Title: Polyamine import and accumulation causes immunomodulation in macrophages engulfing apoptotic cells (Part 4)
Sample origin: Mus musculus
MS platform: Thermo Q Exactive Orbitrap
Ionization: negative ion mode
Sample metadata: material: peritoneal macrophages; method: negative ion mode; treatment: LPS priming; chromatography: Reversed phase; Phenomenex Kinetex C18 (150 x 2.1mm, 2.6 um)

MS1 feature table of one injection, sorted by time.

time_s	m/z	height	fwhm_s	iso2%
91	85.984	7.0e3	6	-
91	170.045	5.2e3	5	-
92	93.995	9.1e3	11	-
92	135.893	4.3e4	18	-
92	145.050	1.7e4	6	-
92	158.006	5.3e3	4	-
93	172.957	3.0e4	42	-
93	116.931	1.8e4	4	-
93	96.976	1.6e4	24	-
93	103.017	1.3e4	11	-
93	156.000	9.0e3	36	-
93	164.082	8.7e3	16	-
93	184.076	6.9e3	7	-
93	98.965	6.8e3	8	-
94	116.053	1.7e4	47	-
94	227.201	9.8e3	22	-
94	90.932	6.2e3	4	-
94	118.925	7.1e4	19	-
94	116.923	2.1e4	18	-
94	114.037	1.4e4	51	-
95	146.964	3.2e4	27	-
95	88.047	9.1e3	31	-
95	92.010	7.1e3	19	-
95	191.056	6.6e3	2	-
95	118.028	6.1e3	3	-
95	131.035	7.5e3	6	-
95	165.018	7.2e3	12	-
95	173.117	7.0e3	6	-
95	150.947	6.6e3	9	-
95	156.997	6.1e3	2	-
95	132.980	3.6e4	16	-
95	132.029	1.5e4	49	-
95	186.953	1.1e4	17	-
95	117.037	1.0e4	26	-
95	107.940	7.8e3	19	-
95	216.853	7.5e3	18	-
95	148.039	6.5e3	5	-
95	252.925	6.3e3	3	-
95	112.022	5.9e3	6	-
95	154.989	5.6e3	2	-
96	106.013	2.0e4	48	-
96	83.995	7.0e3	6	-
96	200.968	7.4e3	8	-
96	97.011	5.9e3	3	-
96	111.027	5.7e3	3	-
97	117.029	2.1e4	50	-
97	90.970	1.4e4	13	-
97	192.964	1.0e4	14	-
97	101.982	7.6e3	5	-
97	212.910	6.9e3	4	-
97	125.059	6.7e3	12	-
97	189.077	6.1e3	6	-
97	193.962	5.9e3	4	-
97	118.965	5.7e4	17	-
97	153.946	1.0e4	9	-
97	238.954	7.3e3	4	-
97	88.998	7.3e3	6	-
99	76.986	7.9e4	43	-
99	119.945	1.1e4	32	-
99	80.000	6.1e3	4	-
99	131.045	1.4e4	48	-
100	146.960	1.3e5	10	-
100	178.942	1.6e4	10	-
100	207.941	1.2e4	12	-
100	190.928	1.0e4	20	-
100	159.014	9.9e3	11	-
100	256.995	8.4e3	11	-
100	90.932	8.2e3	2	-
100	106.927	6.9e3	8	-
100	135.970	6.7e3	11	-
100	160.976	1.3e5	13	-
100	187.009	5.2e4	9	-
100	116.932	1.8e4	10	-
100	170.056	1.3e4	48	-
100	130.982	1.1e4	9	-
100	206.979	1.0e4	9	-
100	203.982	1.0e4	7	-
100	159.938	8.7e3	6	-
100	133.981	6.0e3	4	-
100	174.991	7.8e4	15	-
100	235.973	5.6e4	16	-
100	90.018	5.5e4	44	-
100	172.993	3.7e4	10	-
100	236.971	3.4e4	12	-
100	214.948	2.4e4	10	-
100	158.977	1.9e4	9	-
100	242.979	1.8e4	13	-
100	136.931	1.4e4	9	-
100	118.013	1.3e4	45	-
100	189.979	1.3e4	8	-
100	220.995	1.2e4	9	-
100	192.958	9.5e3	5	-
100	175.963	9.1e3	6	-
100	189.966	7.6e3	5	-
101	72.992	1.5e5	50	-
101	73.015	8.6e4	44	-
101	201.025	6.3e4	11	-
101	256.959	4.4e4	8	-
101	242.943	2.6e4	6	-
101	85.998	1.5e4	46	-
101	222.955	1.4e4	10	-
101	144.998	1.2e4	11	-
101	144.991	7.7e3	5	-
101	158.006	7.6e3	6	-
101	73.039	3.2e4	54	-
101	228.964	2.5e4	14	-
101	177.967	2.3e4	19	-
101	164.926	2.1e4	7	-
101	282.936	1.3e4	6	-
101	296.951	1.1e4	9	-
102	118.991	3.2e4	3	-
102	145.086	2.2e4	20	-
102	338.962	1.7e4	4	-
102	143.990	1.3e4	4	-
102	284.990	5.8e4	6	-
102	229.144	4.9e4	2	-
102	220.965	4.8e4	5	-
102	299.006	4.2e4	5	-
102	187.991	3.7e4	5	-
102	183.102	3.5e4	2	-
102	286.937	2.8e4	4	-
102	89.034	2.0e4	44	-
102	352.978	1.6e4	4	-
102	324.946	1.6e4	4	-
102	300.953	1.5e4	3	-
103	276.991	1.1e5	4	-
103	159.101	8.1e4	2	-
103	291.007	7.8e4	4	-
103	270.974	5.6e4	8	-
103	330.963	4.6e4	4	-
103	238.989	4.2e4	4	-
103	288.953	4.1e4	4	-
103	305.023	4.0e4	4	-
103	316.947	4.0e4	4	-
103	358.994	3.1e4	3	-
103	302.969	3.0e4	4	-
103	96.019	2.7e4	50	-
103	154.995	2.2e4	12	-
103	238.931	1.8e4	3	-
103	156.040	1.6e4	14	-
103	316.984	1.6e4	3	-
103	398.950	1.6e4	2	-
103	373.010	1.5e4	2	-
103	144.073	1.4e4	3	-
103	114.029	1.3e4	12	-
103	199.097	1.2e4	2	-
103	366.993	1.1e4	3	-
103	223.019	1.5e5	6	-
103	209.004	1.4e5	7	-
103	248.960	1.1e5	5	-
103	168.988	1.1e5	1	-
103	110.999	7.5e4	2	-
103	131.989	4.1e4	1	-
103	171.047	4.1e4	2	-
103	113.979	3.9e4	7	-
103	227.128	2.8e4	3	-
103	118.968	2.5e4	9	-
103	187.097	2.4e4	4	-
103	92.927	2.4e4	2	-
103	94.924	1.6e4	4	-
103	155.070	1.5e4	10	-
103	278.950	1.2e4	2	-
103	213.112	1.2e4	2	-
103	234.923	1.1e4	3	-
103	109.998	1.0e4	33	-
103	157.086	1.2e5	4	-
103	173.117	1.0e5	2	-
103	104.952	6.4e4	7	-
103	234.981	3.6e4	5	-
103	169.086	2.7e4	3	-
103	248.996	2.5e4	4	-
103	129.018	1.5e4	18	-
103	129.969	1.0e4	45	-
103	143.053	1.0e4	11	-
104	156.990	1.5e5	5	-
104	262.976	1.4e5	4	-
104	180.972	1.2e5	9	-
104	180.988	1.1e5	2	-
104	87.027	2.8e4	40	-
104	178.993	1.4e4	3	-
104	294.982	8.1e4	2	-
104	230.986	8.1e4	2	-
104	128.958	6.0e4	8	-
104	241.144	4.9e4	2	-
104	167.019	3.4e4	2	-
104	241.573	3.2e4	2	-
104	121.075	2.6e4	2	-
105	227.041	1.4e5	2	-
105	249.077	6.2e4	1	-
105	184.915	4.0e4	9	-
105	129.004	3.1e4	10	-
105	125.899	1.9e4	3	-
105	201.077	1.5e4	3	-
105	183.026	1.4e4	8	-
105	127.004	1.4e4	13	-
105	236.979	8.5e4	1	-
105	128.070	8.4e4	64	-
105	312.973	8.1e4	1	-
105	140.985	8.0e4	48	-
105	142.974	7.9e4	8	-
